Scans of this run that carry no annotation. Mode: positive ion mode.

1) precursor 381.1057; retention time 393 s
97.1266 17
108.9779 28
111.1138 33
164.0816 34
230.0073 39
232.0281 45
275.2471 28
298.2416 34
310.0462 27
325.1628 32
337.1985 27
339.1530 28
379.2083 37
381.1070 100

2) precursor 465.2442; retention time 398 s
137.8843 7
160.1234 8
177.1190 8
189.0396 7
193.9919 7
212.1278 7
227.1999 12
351.2222 8
355.1272 7
385.2897 100
386.2960 35
445.1833 7
462.1397 9
462.2809 6

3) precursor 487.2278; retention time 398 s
142.9396 10
161.0542 7
222.9655 7
227.2006 10
228.2058 7
274.3069 7
365.1528 8
366.1489 7
401.1798 12
425.1764 7
442.1956 7
452.3599 7
485.2533 15
487.2302 100

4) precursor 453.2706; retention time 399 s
227.0527 12
231.0529 12
246.0059 12
253.1908 13
272.7072 13
339.1592 18
392.1784 18
439.7411 12
450.2669 14
450.3303 15
450.7981 19
451.3009 22
451.7681 21
453.2737 100

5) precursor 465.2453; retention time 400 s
76.0453 14
176.0138 19
179.0822 13
224.1173 14
273.2565 13
332.1558 13
364.1790 17
377.2269 14
382.1562 12
385.2941 100
386.2866 14
431.2599 14
445.3604 16
463.3002 21

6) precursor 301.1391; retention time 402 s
120.9368 11
125.0935 11
127.1498 11
137.0907 12
138.1484 12
139.1209 11
205.2075 12
245.0688 32
250.7230 10
258.2541 12
275.1575 10
276.1588 11
299.1700 10
301.1420 100

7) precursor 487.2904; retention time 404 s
134.0939 12
160.0199 12
169.0025 11
169.1992 11
239.1496 35
301.2872 12
373.7006 12
377.0517 12
407.3318 100
407.4017 12
408.3419 38
469.3593 14
479.8175 14
485.2848 27

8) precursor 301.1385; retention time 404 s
107.0827 100
148.8347 56
171.0189 76
175.0534 82
181.1545 64
199.9074 69
231.1371 96
245.1070 80
247.2367 89
281.2323 98
299.2627 98

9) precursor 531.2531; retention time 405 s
111.1200 11
142.9953 10
166.0890 12
219.9471 11
323.1200 10
339.1600 11
349.1959 10
371.2466 11
451.3642 15
497.8198 10
529.2758 16
529.6130 10
529.6517 15
531.2551 100

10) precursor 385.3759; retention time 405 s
108.0075 21
125.0913 16
177.1269 18
188.1294 16
256.1635 17
277.2184 16
297.2845 18
324.3258 31
328.3862 16
341.2856 16
347.0494 19
378.9484 23
383.2038 22
385.3780 100

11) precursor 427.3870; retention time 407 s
92.9417 5
127.1501 5
144.9826 6
198.9860 4
218.2005 5
315.7817 5
318.2694 5
324.3266 100
325.3263 24
326.3392 10
339.2081 5
425.2068 8
425.2709 4
427.3887 53

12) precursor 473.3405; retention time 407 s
243.1609 19
306.1581 18
408.1947 15
420.3965 23
426.2113 14
429.1667 16
430.1610 14
435.2078 14
455.2304 15
455.3196 15
470.7070 16
471.2944 16
471.3443 20
473.3461 100

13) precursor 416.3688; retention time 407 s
100.0056 14
109.0278 12
116.8808 10
136.9185 11
175.0354 12
200.2233 10
283.2585 19
284.2756 11
310.2988 12
311.7414 14
375.1691 13
397.3103 15
405.6933 11
416.3736 100

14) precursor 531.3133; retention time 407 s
125.1026 33
220.2102 31
265.1523 25
267.2361 25
276.1560 25
283.1761 27
301.2666 25
366.1337 24
427.2968 25
443.2583 25
451.3674 100
452.3657 57
510.9800 27
529.3181 42

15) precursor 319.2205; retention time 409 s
114.1215 71
159.1152 83
160.1261 79
171.0974 77
193.0922 63
233.8569 92
245.0298 38
259.1542 25
261.9944 75
279.2206 100
280.1227 73
305.0863 25
315.8913 40
317.2086 85

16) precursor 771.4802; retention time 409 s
156.0695 35
199.0955 51
255.2218 39
348.1891 48
369.3972 36
401.2675 39
425.2175 50
433.2496 36
587.4052 35
685.3721 60
766.1779 37
768.4052 35
769.4390 65
771.4806 100

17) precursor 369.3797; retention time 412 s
91.0518 19
123.1137 16
133.1027 17
245.0858 15
260.1740 12
270.7878 13
272.1618 15
323.3529 13
324.3280 16
325.3423 13
344.1415 16
367.1352 13
367.2313 15
369.3800 100

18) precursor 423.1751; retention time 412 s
107.0891 21
110.0526 17
137.0886 20
281.1729 18
288.9200 18
311.7273 21
322.6661 20
324.3701 20
340.1471 20
343.2560 20
358.1683 19
379.1735 18
407.7523 17
423.1786 100

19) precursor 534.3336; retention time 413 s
161.0846 5
298.1628 6
338.7464 5
431.2226 6
453.2834 5
497.7406 6
523.2910 6
523.8389 6
531.3630 6
531.4049 6
531.8638 11
532.3635 15
532.7939 6
534.3361 100

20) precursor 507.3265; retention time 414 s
269.1458 6
294.2095 6
297.9940 6
309.2755 8
314.1494 7
371.1469 6
458.2797 7
464.3672 8
468.7916 7
475.2425 12
484.2908 6
501.3387 7
505.4291 7
507.3282 100

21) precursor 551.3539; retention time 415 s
188.1048 100
209.1294 80
226.0698 73
239.1487 71
245.1447 73
279.1770 71
407.8203 95
447.2644 100
495.2253 80
505.3485 82
547.8577 73
549.3323 100
549.5547 75
549.8347 79

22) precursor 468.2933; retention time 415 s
210.1179 4
223.1526 4
254.1447 4
271.1708 4
283.1820 5
407.1694 5
431.2795 4
435.2986 5
457.3139 4
457.8079 7
465.8175 8
466.2584 10
466.3194 7
468.2939 100

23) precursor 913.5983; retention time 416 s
207.1109 26
229.1507 22
313.2117 25
454.7756 23
501.2630 25
527.3046 25
714.8556 26
742.8712 24
781.5859 30
839.0208 30
886.1196 24
910.6219 23
911.6230 37
913.6110 100

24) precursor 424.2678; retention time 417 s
135.0779 3
195.1192 3
232.1282 3
257.2512 4
329.1228 4
330.0659 5
340.2169 4
340.7126 4
381.7669 4
413.2850 6
421.1680 3
421.7835 5
422.2981 5
424.2703 100

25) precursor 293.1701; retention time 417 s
117.0638 21
137.1608 15
140.1089 19
143.0883 19
146.1087 19
181.0505 24
291.0944 22
293.1704 100

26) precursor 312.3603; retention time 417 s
91.0612 11
107.0521 12
130.0958 10
135.0409 12
155.0095 12
249.0653 12
250.1690 9
276.7450 4
297.3281 9
308.9783 14
310.2461 8
310.3318 10
310.3583 9
312.3635 100

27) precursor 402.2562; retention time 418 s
188.1076 7
223.9769 7
233.1511 7
259.1642 6
356.8321 8
358.1944 7
361.2239 9
391.7674 7
399.2931 6
399.3176 6
399.7456 6
400.3039 26
400.3587 7
402.2577 100

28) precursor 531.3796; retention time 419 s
151.0797 72
157.0755 88
166.0865 93
170.0990 72
253.2096 95
378.3056 74
398.1316 74
405.6609 72
442.9395 72
480.0103 88
494.3976 64
523.8278 69
523.8643 100
528.2787 83

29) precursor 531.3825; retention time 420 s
143.0740 7
153.9976 7
188.1077 9
194.9274 6
267.1514 6
423.4134 6
429.2572 8
437.1529 7
459.2179 7
467.3317 6
497.3205 7
505.3042 8
529.3350 7
531.3845 100

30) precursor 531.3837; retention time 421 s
101.0133 11
107.0871 11
171.1313 12
186.0986 10
202.9815 9
293.2514 9
375.2038 9
490.2910 9
496.3340 10
511.3446 9
520.3221 12
527.2413 8
527.3007 8
531.3862 100

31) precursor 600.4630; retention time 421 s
153.0729 18
221.1393 23
342.0624 21
346.3088 20
415.2532 29
471.7699 19
496.3961 20
583.4421 76
584.4478 31
597.3599 22
597.6910 20
598.0170 22
598.3675 21
600.4711 100

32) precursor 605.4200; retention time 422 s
128.9563 4
155.0689 4
263.1230 3
315.1946 3
353.2432 4
401.1477 4
420.1310 3
465.7668 4
490.3214 3
504.3472 4
539.3381 3
582.6581 4
602.0339 5
605.4225 100

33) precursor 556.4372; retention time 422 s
133.0843 64
152.0795 33
277.1623 37
349.1738 33
371.2251 65
372.2485 34
372.8170 34
382.3814 34
466.3683 34
539.4205 98
540.4144 41
554.3329 61
554.4363 34
556.4373 100

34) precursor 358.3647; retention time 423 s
97.0501 19
119.0862 16
120.0881 16
121.1034 16
162.1117 14
301.1359 17
312.3600 16
329.1407 16
329.1660 20
340.3546 55
341.3664 29
356.2422 17
356.2852 41
358.3677 100

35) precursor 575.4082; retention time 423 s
195.0636 6
208.0631 6
264.1345 6
277.1026 7
328.2999 6
358.1945 7
437.1903 7
441.3326 7
486.2751 7
491.2165 6
517.2119 7
554.0013 6
566.6937 7
575.4120 100

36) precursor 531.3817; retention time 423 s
77.9524 6
231.1224 5
235.1277 5
255.2280 5
259.0419 5
272.1420 6
347.1646 6
357.2196 6
384.7397 5
470.3095 5
491.1900 5
529.3565 11
529.3893 9
531.3840 100

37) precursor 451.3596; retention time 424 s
125.1292 17
133.0898 38
169.1891 21
177.1151 16
213.1842 18
257.2458 45
283.1780 51
353.1757 21
363.2994 20
377.1876 18
383.1862 28
385.1710 17
408.3470 16
451.3619 100

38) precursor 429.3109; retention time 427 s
97.0306 39
128.0404 39
255.2123 36
271.1516 42
285.1216 34
294.9307 42
311.2960 100
313.2904 36
324.3230 36
391.3228 35
412.3593 38
413.2935 46
427.2749 55
427.2867 36

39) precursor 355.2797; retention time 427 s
167.9979 12
176.8889 10
177.1537 10
217.0730 10
227.0678 12
253.0674 9
293.9062 14
296.2824 11
331.2949 11
340.3564 12
340.8230 12
353.1626 16
353.1986 18
355.2820 100

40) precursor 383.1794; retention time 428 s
82.9343 100
130.9988 88
142.9370 90
144.9468 65
161.0924 81
192.9045 81
219.0513 85
325.1849 56
326.2086 90
337.3453 50
355.2856 67
366.3932 46
381.2971 48
381.3632 56

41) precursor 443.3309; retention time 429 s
102.0664 10
135.1198 9
161.0797 8
255.2285 7
265.2651 8
266.2905 9
359.2093 10
384.1824 7
426.7380 11
434.2414 8
441.2857 8
441.3134 8
441.3920 8
443.3352 100

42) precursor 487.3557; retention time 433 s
159.0597 10
186.1227 11
251.1770 10
255.2245 10
293.1894 11
295.1078 9
368.1199 9
425.2044 10
425.2906 10
439.3282 9
452.8588 11
456.0282 10
484.2883 10
487.3630 100

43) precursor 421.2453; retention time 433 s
129.0194 22
131.1032 22
158.9593 18
214.0801 24
239.1494 22
281.1309 25
291.2365 25
337.0993 19
370.1925 20
375.0565 19
400.1393 20
403.7345 19
419.6614 19
421.2445 100

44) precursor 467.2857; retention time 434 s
127.1474 15
206.9444 19
283.1902 19
295.2271 12
311.2592 13
338.0935 14
382.8320 13
385.1672 13
450.3204 13
454.3503 12
464.2376 15
465.7697 13
465.7832 13
467.2836 100

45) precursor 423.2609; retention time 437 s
178.9280 23
191.1779 25
207.1745 26
239.1464 35
240.1601 25
242.0205 30
263.2398 35
311.2747 27
327.2269 40
355.2745 24
356.9045 26
417.2811 28
421.2710 28
423.2646 100

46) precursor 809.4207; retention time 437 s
157.0859 22
158.9624 29
200.9537 22
323.1818 26
463.3484 26
708.9312 24
741.4581 26
774.4479 28
774.9624 23
775.9172 31
807.0165 26
807.4677 43
807.5157 31
809.4326 100

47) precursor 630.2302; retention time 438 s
97.1012 28
105.0354 33
182.2175 32
205.1225 28
261.1118 40
262.1138 27
323.2817 27
335.2282 28
409.1169 62
427.2113 39
507.1854 41
508.2173 28
610.6852 29
630.2335 100

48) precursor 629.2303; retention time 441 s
188.1132 11
191.1032 13
199.0365 12
247.1591 12
255.2185 12
261.1170 11
314.2449 12
423.3315 10
427.2057 17
515.1952 10
566.0876 11
571.1849 12
609.1066 10
629.2366 100

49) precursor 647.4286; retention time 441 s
135.0733 34
145.1000 33
220.1245 36
265.1577 33
325.0659 46
331.1334 39
335.2242 36
394.3720 33
419.2313 33
631.4318 40
644.4177 38
645.4000 62
645.6195 36
647.4369 100

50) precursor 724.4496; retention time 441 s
273.1872 29
365.1389 29
389.2543 28
427.2018 28
467.3802 27
468.3779 30
571.5751 28
657.4363 30
657.7170 33
697.0037 36
721.4273 52
721.9330 45
722.4608 32
724.4524 100

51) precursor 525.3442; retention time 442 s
95.0839 18
164.9884 15
275.0926 16
309.1855 23
398.7048 18
411.2735 20
422.1253 17
442.9533 16
483.3664 17
495.3332 18
514.8666 22
522.8140 19
523.3256 22
525.3505 100

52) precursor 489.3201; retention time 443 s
149.9374 21
165.0957 19
201.0271 20
226.9482 19
255.1714 18
283.2532 28
390.2650 20
409.2416 19
453.3181 22
469.3454 23
479.3359 18
483.2964 19
487.3617 100
489.3229 93

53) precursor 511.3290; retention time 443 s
133.0892 33
221.1390 34
250.1507 38
251.1969 35
273.1878 41
274.1789 42
284.2020 50
306.8939 44
340.2433 54
371.2325 34
485.3507 41
493.2402 37
509.3002 36
511.3297 100

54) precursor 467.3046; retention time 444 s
177.1200 32
201.1531 27
280.1666 26
356.2657 30
367.2521 45
368.3506 28
425.2144 26
442.3170 31
449.3014 36
457.3061 38
464.8279 33
465.2914 55
465.3709 47
467.3080 100

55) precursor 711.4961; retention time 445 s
136.9980 4
169.1715 4
237.0979 4
357.7097 4
365.1353 14
366.1426 9
367.2453 100
368.2488 30
369.2427 7
414.3590 4
537.0078 4
581.3631 4
686.9319 4
709.4189 3

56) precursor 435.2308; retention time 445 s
127.1526 48
133.0824 25
161.1329 29
199.1071 41
221.9952 35
253.2198 31
269.2217 34
292.9997 29
365.1449 54
367.2487 100
367.2841 52
368.1824 40
368.2465 38
417.0332 29

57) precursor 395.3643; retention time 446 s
105.0704 81
115.0527 83
137.1331 76
145.1027 76
160.1163 74
180.0399 79
187.1539 76
202.2112 72
266.0827 83
275.2722 86
315.1777 91
327.3204 100
393.2296 88
393.2905 86

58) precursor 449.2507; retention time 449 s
244.8768 21
301.2323 14
303.1977 15
310.1546 14
353.1719 26
367.2461 16
369.2971 100
369.3622 18
370.3026 19
371.3195 21
382.1787 17
446.3009 21
447.2769 19
447.3401 23

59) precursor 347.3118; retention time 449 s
151.0914 100
239.2318 84
253.0986 71
257.1552 43
293.7522 88
313.2715 75
345.2014 59

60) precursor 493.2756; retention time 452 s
177.1114 7
253.1277 7
311.2464 8
409.7849 7
413.3220 100
414.3247 23
415.3210 8
421.2502 7
435.3119 8
460.2984 8
460.7888 7
461.3151 11
490.5161 8
491.3088 11

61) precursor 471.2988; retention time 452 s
133.0891 15
136.0281 16
151.1020 12
173.1343 12
195.1216 20
248.9493 14
285.2932 14
372.9559 13
391.1065 13
391.3394 100
392.3466 42
393.3362 13
411.1802 14
469.3265 15

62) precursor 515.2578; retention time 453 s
142.9354 29
147.1113 10
173.1210 14
243.0709 10
261.1186 10
337.1037 11
339.1384 10
358.2023 15
412.3147 10
439.2947 12
482.2896 10
482.7924 13
512.2991 11
515.2626 100

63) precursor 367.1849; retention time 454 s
117.0724 14
181.9783 8
224.7672 14
319.2609 4
321.1199 11
328.0332 5
341.0985 11
342.9427 7
344.9877 14
365.1348 100
365.1898 11
365.2697 10
367.1850 43

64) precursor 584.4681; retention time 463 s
225.1675 73
252.1313 63
265.1613 74
280.8063 67
493.7881 100
516.5476 66
548.3389 73
549.8781 77
563.3121 86
563.7042 74
567.4516 79
568.4531 69
574.8592 66
582.3114 74

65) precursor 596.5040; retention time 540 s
153.0878 15
327.2045 22
341.3305 18
550.3214 15
561.3714 44
561.8767 36
562.8444 14
575.6801 19
578.3479 16
579.4802 100
580.4897 37
593.9006 16
594.3947 14
596.5083 72

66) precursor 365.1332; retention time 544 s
90.9797 8
108.9884 7
137.0049 5
138.0318 7
139.8665 6
158.9633 13
203.8133 5
212.0789 6
226.9481 6
282.8611 6
285.1790 7
320.8599 6
356.2577 5
365.1362 100

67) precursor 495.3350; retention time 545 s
158.9722 6
226.9551 7
294.9353 11
348.8880 7
351.2048 7
356.2915 7
362.9260 10
430.1985 6
430.9129 9
484.3477 12
492.2941 7
492.8538 6
493.3667 11
495.3386 100

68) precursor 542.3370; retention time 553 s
107.0520 15
123.1136 16
133.1004 15
227.1816 17
354.2952 16
403.8510 16
489.8059 21
538.9962 17
539.3536 17
539.4010 13
539.8812 24
540.3563 33
540.8229 13
542.3439 100

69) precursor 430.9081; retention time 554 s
90.9739 29
158.9591 30
161.0239 24
175.0407 26
179.0076 23
226.9499 100
227.9488 53
230.1916 25
295.1153 22
309.2794 37
311.3199 37
362.9265 53
428.7133 24
429.3294 25

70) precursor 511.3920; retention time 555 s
265.1575 10
285.3398 9
306.8895 9
337.1069 8
399.4631 12
471.6959 8
507.5479 7
508.4496 7
508.6069 13
509.2398 13
509.3745 8
509.5166 10
509.8508 8
511.3933 100

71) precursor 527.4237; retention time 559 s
110.0652 5
148.1148 5
226.9443 5
295.8235 6
353.7375 6
384.8611 4
390.8307 4
449.3595 4
483.7858 4
521.3396 5
524.3615 4
524.4025 4
524.8584 5
527.4271 100

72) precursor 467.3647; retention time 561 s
186.9141 11
199.1462 14
222.1313 10
227.9474 16
237.2538 11
273.0328 9
303.2952 11
367.2124 10
425.1971 11
428.0667 12
429.3783 30
430.3799 12
465.3798 14
467.3688 100

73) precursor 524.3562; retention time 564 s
166.9776 5
268.2973 5
293.1383 6
298.3360 6
306.7707 5
388.8533 7
423.2326 6
472.9975 7
486.3755 8
489.3209 8
500.3139 6
521.2522 5
522.5953 100
524.3553 29

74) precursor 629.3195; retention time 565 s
158.9643 8
264.2118 8
327.2509 9
338.0355 8
354.8869 9
493.3496 100
494.3531 34
497.0205 8
497.3667 8
560.5173 10
566.8873 8
592.3493 10
626.4544 9
627.4557 10

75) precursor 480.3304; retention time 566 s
226.9444 9
227.2713 8
232.1248 10
239.9496 8
302.1483 7
328.2418 10
370.2003 8
405.2557 9
441.2944 7
441.3237 6
449.2278 6
469.3469 10
469.8405 11
480.3333 100

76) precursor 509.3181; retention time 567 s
133.0841 52
318.2368 48
331.9845 38
394.2645 59
467.2965 32
467.3309 23
492.4163 68
499.3526 49
504.8158 38
506.3830 51
507.2543 62
507.2838 93
507.4218 42
509.3154 100

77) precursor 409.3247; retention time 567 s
91.0250 34
221.1618 73
226.9409 100
273.1374 51
354.2122 81
407.1891 58
407.2172 27
407.2775 86
407.3490 61

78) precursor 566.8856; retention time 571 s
214.0398 14
226.9486 49
227.9534 16
311.2111 15
362.9260 20
430.9181 100
497.3855 14
498.9079 31
499.8877 15
525.3922 14
533.8476 16
547.3323 15
563.3494 15
564.6458 23

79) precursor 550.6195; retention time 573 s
105.9203 6
269.2112 6
298.3453 14
299.3512 8
370.1661 5
468.5025 5
479.3564 5
494.5392 7
532.5829 9
548.0302 6
548.5103 7
548.6130 11
549.0045 7
550.6277 100

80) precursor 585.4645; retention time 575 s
244.9171 16
257.2475 16
270.9870 19
280.0121 18
282.1745 15
303.0727 22
362.9143 14
446.8978 20
446.9567 16
554.4174 18
561.3798 18
583.3638 24
583.4277 20
585.4682 100

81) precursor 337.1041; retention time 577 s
109.1024 20
142.1208 14
152.1555 21
153.1169 17
198.1808 16
209.1927 18
265.2657 20
268.9499 20
271.0921 17
313.0813 13
321.2907 14
321.3264 18
335.1764 17
337.1085 100

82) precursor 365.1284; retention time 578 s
114.1533 26
135.0778 24
158.9614 21
187.9712 14
202.9955 18
217.0464 17
223.0694 26
226.9512 100
286.3359 22
294.9407 18
309.1671 7
323.9221 25
363.1992 16
363.2296 17

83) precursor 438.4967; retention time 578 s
94.0926 15
214.2609 32
216.9262 16
234.8866 14
241.2743 20
242.2832 10
243.9466 19
263.1810 18
299.3390 14
321.1126 14
354.1565 15
421.3720 24
424.8766 11
438.4980 100

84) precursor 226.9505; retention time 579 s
90.9756 35
90.9910 36
132.1721 22
158.9638 100
225.1044 25

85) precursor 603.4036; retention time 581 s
226.9450 20
317.1793 28
419.9686 26
451.3916 22
599.9222 26
600.3958 22
600.8865 27
600.9269 26
601.0879 25
601.4080 21
601.4642 54
601.5058 38
601.7214 27
603.4072 100

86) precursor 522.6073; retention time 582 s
144.9875 55
157.0408 69
185.8952 86
194.2031 63
270.3019 58
291.0370 54
313.7480 60
331.0034 69
357.1449 63
373.6828 66
488.3409 58
497.9941 100
519.3423 69
520.8629 57

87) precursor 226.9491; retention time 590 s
90.9788 20
115.0782 19
145.9668 25
158.1225 15
158.9633 100
158.9882 25
159.9674 26
160.9785 21
161.0113 16
162.9949 13
184.9735 19
197.1122 18
213.1438 13
225.1253 16

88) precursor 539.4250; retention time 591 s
226.9448 35
270.9843 84
299.3496 46
308.2057 54
336.9207 51
476.3764 31
535.2785 33
536.5594 56
536.6053 58
536.8625 39
537.3665 45
537.4449 33
537.6157 33
539.4286 100

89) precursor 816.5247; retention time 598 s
226.9387 84
235.1918 88
430.9144 94
447.8795 94
646.4339 92
661.8016 82
710.3453 78
779.8457 78
782.5295 82
813.5228 80
814.0054 82
814.0725 92
814.4483 80
814.6561 100

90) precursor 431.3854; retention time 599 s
130.1662 31
140.1631 19
158.9709 26
226.9508 70
227.9534 51
294.9358 20
296.0563 22
311.2989 24
320.9132 21
362.9258 100
425.2217 28
429.2410 24
429.3235 26
429.3688 21

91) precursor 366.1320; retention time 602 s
261.8205 30
285.2863 98
303.0388 100
338.8857 46
366.1315 70

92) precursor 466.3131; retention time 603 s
94.8665 68
221.1978 70
329.6865 82
353.2622 50
354.1981 100
382.7750 61
400.9966 73
405.2485 75
416.8212 62
420.3191 59
424.2701 80
438.9695 80
456.3353 80
463.8062 88

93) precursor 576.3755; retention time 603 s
199.1181 16
306.9073 18
309.1955 18
406.8127 19
424.9181 14
442.8604 15
527.1774 14
554.0158 18
555.0142 22
565.3967 29
573.3915 18
573.9081 27
574.4150 18
576.3837 100

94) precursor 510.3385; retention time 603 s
243.1517 57
330.0588 38
341.3376 61
452.7793 48
467.3363 58
485.3061 62
499.3539 41
499.8654 59
502.3293 68
507.3289 48
507.3648 100
507.8737 64
508.2035 67
508.3501 65

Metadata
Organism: Homo sapiens
Instrument: maXis
Material: skin swab
Clinical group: healthy
Method: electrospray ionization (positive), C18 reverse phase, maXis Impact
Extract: ethanol-water (1:1)
Data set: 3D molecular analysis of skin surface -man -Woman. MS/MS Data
